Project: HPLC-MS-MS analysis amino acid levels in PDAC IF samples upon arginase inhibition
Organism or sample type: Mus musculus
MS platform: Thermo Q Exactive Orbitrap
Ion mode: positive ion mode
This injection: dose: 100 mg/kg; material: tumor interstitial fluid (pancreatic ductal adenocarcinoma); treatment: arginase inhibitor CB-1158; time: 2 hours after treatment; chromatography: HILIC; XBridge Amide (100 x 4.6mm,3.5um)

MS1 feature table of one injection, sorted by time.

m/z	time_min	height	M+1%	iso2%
228.2683	4.08	3.5e5	-	-
437.2140	4.08	3.3e5	31	-
467.2241	4.08	3.3e5	-	-
484.2060	4.08	3.2e5	-	-
423.1982	4.08	2.9e5	-	-
464.3133	4.08	2.4e5	-	-
402.2688	4.08	2.3e5	-	-
446.2941	4.08	2.0e5	-	-
301.2846	4.08	1.8e5	-	-
402.3581	4.08	1.7e5	31	-
489.1622	4.08	1.6e5	-	-
288.1600	4.08	1.6e5	-	-
401.2609	4.08	1.5e5	-	-
489.3134	4.08	1.4e5	-	-
152.1279	4.08	1.4e5	-	-
485.1812	4.08	1.2e5	-	-
422.2839	4.08	1.0e5	-	-
286.1413	4.08	9.8e4	-	-
348.3251	4.08	9.8e4	-	-
299.1485	4.08	8.8e4	-	-
387.4881	4.08	8.2e4	-	-
415.2766	4.08	7.1e4	-	-
421.2400	4.08	6.1e4	-	-
462.2972	4.08	6.1e4	-	-
240.0274	4.08	5.9e4	-	-
91.0582	4.08	5.7e4	-	-
453.1666	4.11	4.4e5	34	-
240.0653	4.11	3.3e5	-	-
279.6464	4.11	1.8e5	-	-
302.1757	4.11	1.6e5	-	-
291.6469	4.11	9.8e4	-	-
226.0476	4.11	9.8e4	-	-
465.2663	4.11	8.0e4	-	-
268.2029	4.11	7.8e4	-	-
391.7771	4.11	6.3e4	-	-
206.0772	4.13	3.5e5	-	-
199.9988	4.13	3.3e5	-	-
297.9906	4.13	2.8e5	-	-
185.0211	4.13	2.8e5	-	-
158.0123	4.13	2.2e5	-	-
262.2011	4.13	1.8e5	-	-
211.2729	4.13	1.3e5	-	-
104.1069	4.13	1.2e5	-	-
263.0312	4.13	7.2e4	-	-
124.0239	4.13	6.4e4	-	-
337.1041	4.13	6.3e4	-	-
199.0010	4.15	8.3e5	-	-
294.9289	4.15	4.3e5	-	-
200.9964	4.15	3.2e5	-	-
339.0170	4.15	3.1e5	-	-
183.0613	4.15	2.4e5	-	-
129.1385	4.15	1.9e5	-	-
218.0334	4.15	1.6e5	-	-
166.0512	4.15	1.5e5	-	-
225.0717	4.15	1.2e5	-	-
98.9747	4.15	1.2e5	-	-
198.0103	4.15	1.1e5	-	-
213.9341	4.15	1.1e5	-	-
306.2380	4.15	1.1e5	-	-
354.9406	4.15	1.0e5	-	-
288.3004	4.15	9.6e4	-	-
224.0877	4.15	9.0e4	-	-
182.0256	4.15	8.5e4	-	-
323.0397	4.15	8.3e4	-	-
184.0453	4.15	8.2e4	-	-
176.1133	4.15	7.4e4	-	-
379.9940	4.15	7.1e4	-	-
61.0286	4.15	7.1e4	-	-
208.0746	4.15	6.3e4	-	-
214.9627	4.15	5.9e4	-	-
395.9670	4.15	5.8e4	-	-
180.0442	4.15	5.3e4	-	-
156.9837	4.15	5.2e4	-	-
117.1021	4.15	5.1e4	-	-
112.1120	4.15	4.9e4	-	-
216.0274	4.15	4.5e4	-	-
62.0602	4.15	4.3e4	-	-
285.1096	4.15	4.3e4	-	-
452.9174	4.15	3.5e4	-	-
473.2639	4.18	9.2e5	-	-
245.2333	4.18	5.8e5	-	-
278.9552	4.18	5.7e5	6	-
445.2339	4.18	2.4e5	-	-
234.9168	4.18	2.1e5	-	-
262.9817	4.18	1.9e5	-	-
139.0178	4.18	1.6e5	-	-
181.0196	4.18	1.1e5	-	-
376.9316	4.18	1.1e5	-	-
244.0342	4.18	1.0e5	-	-
296.9271	4.18	1.0e5	-	-
273.2283	4.18	9.4e4	-	-
414.2148	4.18	7.8e4	-	-
254.9109	4.18	6.9e4	-	-
260.0440	4.18	6.3e4	-	-
161.9926	4.18	6.0e4	-	-
436.9433	4.18	5.9e4	-	-
318.2381	4.18	5.7e4	-	-
230.9163	4.18	5.3e4	-	-
420.9692	4.18	5.2e4	-	-
259.0600	4.18	5.1e4	-	-
392.9056	4.18	4.5e4	-	-
188.1753	4.18	4.5e4	-	-
241.9721	4.18	4.2e4	-	-
215.2228	4.20	2.4e5	-	-
146.0187	4.20	2.1e5	-	-
170.1287	4.20	1.3e5	-	-
60.0639	4.20	7.0e4	-	-
305.1358	4.20	6.7e4	-	-
175.0010	4.20	4.4e4	-	-
270.8846	4.20	4.0e4	-	-
198.9505	4.20	3.9e4	-	-
97.9912	4.20	3.6e4	-	-
89.1072	4.20	3.4e4	-	-
196.9521	4.23	4.2e5	-	-
180.9783	4.23	2.0e5	-	-
286.2484	4.23	1.3e5	-	-
75.0755	4.23	9.1e4	-	-
206.0273	4.23	6.0e4	-	-
284.9720	4.23	5.4e4	-	-
156.0719	4.23	5.3e4	-	-
316.9196	4.23	5.1e4	-	-
333.1879	4.23	4.8e4	-	-
196.1541	4.23	3.7e4	-	-
274.2123	4.23	3.5e4	-	-
290.2433	4.25	2.0e5	-	-
203.0076	4.25	1.6e5	-	-
186.9952	4.25	1.3e5	-	-
217.0835	4.25	8.4e4	-	-
257.2334	4.25	6.9e4	-	-
192.2306	4.25	6.8e4	-	-
201.1095	4.25	4.9e4	-	-
223.1539	4.25	4.1e4	-	-
94.0620	4.25	4.1e4	-	-
75.0563	4.27	4.4e4	-	-
170.1172	4.27	3.8e4	-	-
218.9430	4.30	5.4e5	-	-
202.9690	4.30	3.5e5	-	-
379.1724	4.30	2.4e5	-	-
335.1460	4.30	2.3e5	14	-
286.2122	4.30	1.9e5	-	-
184.1806	4.30	1.5e5	-	-
102.0549	4.30	1.3e5	-	-
360.9578	4.30	1.2e5	-	-
181.0215	4.30	8.9e4	-	-
220.9413	4.30	8.3e4	-	-
75.0440	4.30	7.2e4	-	-
253.0858	4.30	5.3e4	-	-
236.9151	4.30	5.0e4	-	-
344.9837	4.30	4.5e4	-	-
261.1096	4.30	4.5e4	-	-
240.9532	4.30	4.1e4	-	-
254.9608	4.30	4.0e4	-	-
176.0916	4.30	3.4e4	-	-
424.2016	4.30	3.3e4	-	-
104.9922	4.32	7.3e5	-	-
74.0600	4.32	3.7e5	-	-
153.0900	4.32	1.6e5	-	-
117.1133	4.32	1.5e5	-	-
300.9458	4.32	7.5e4	-	-
155.0869	4.32	4.7e4	-	-
376.2582	4.32	4.7e4	-	-
106.0862	4.32	4.4e4	-	-
289.1618	4.32	3.9e4	-	-
113.1072	4.37	1.1e5	-	-
245.1355	4.39	4.6e4	-	-
100.0756	4.42	8.0e5	6	-
291.1200	4.42	1.8e5	-	-
165.1120	4.42	9.9e4	-	-
141.1020	4.42	6.0e4	-	-
102.0913	4.42	5.8e4	-	-
273.1671	4.42	5.2e4	-	-
212.2007	4.42	3.8e4	-	-
175.1077	4.42	3.8e4	-	-
192.1499	4.44	2.9e5	-	-
290.1271	4.44	1.6e5	-	-
206.9818	4.44	1.5e5	-	-
184.0027	4.44	1.5e5	-	-
192.1470	4.44	1.0e5	-	-
301.2229	4.44	6.3e4	-	-
175.0339	4.44	6.2e4	-	-
229.1406	4.44	6.1e4	-	-
182.1387	4.44	5.8e4	-	-
259.2126	4.44	4.3e4	-	-
187.0940	4.44	4.3e4	-	-
192.1435	4.44	4.0e4	-	-
243.1699	4.44	3.9e4	-	-
160.1159	4.44	3.7e4	-	-
259.1513	4.44	3.5e4	-	-
226.1647	4.44	3.3e4	-	-
237.1693	4.44	3.3e4	-	-
159.1239	4.47	1.5e5	-	-
253.1645	4.47	6.5e4	-	-
481.2604	4.47	5.9e4	-	-
409.1826	4.49	8.6e5	16	7
388.2533	4.49	6.2e5	17	-
453.2088	4.49	6.1e5	20	8
432.2794	4.49	4.4e5	20	-
497.2350	4.49	3.1e5	18	-
476.3055	4.49	3.0e5	23	-
233.2009	4.49	1.7e5	-	-
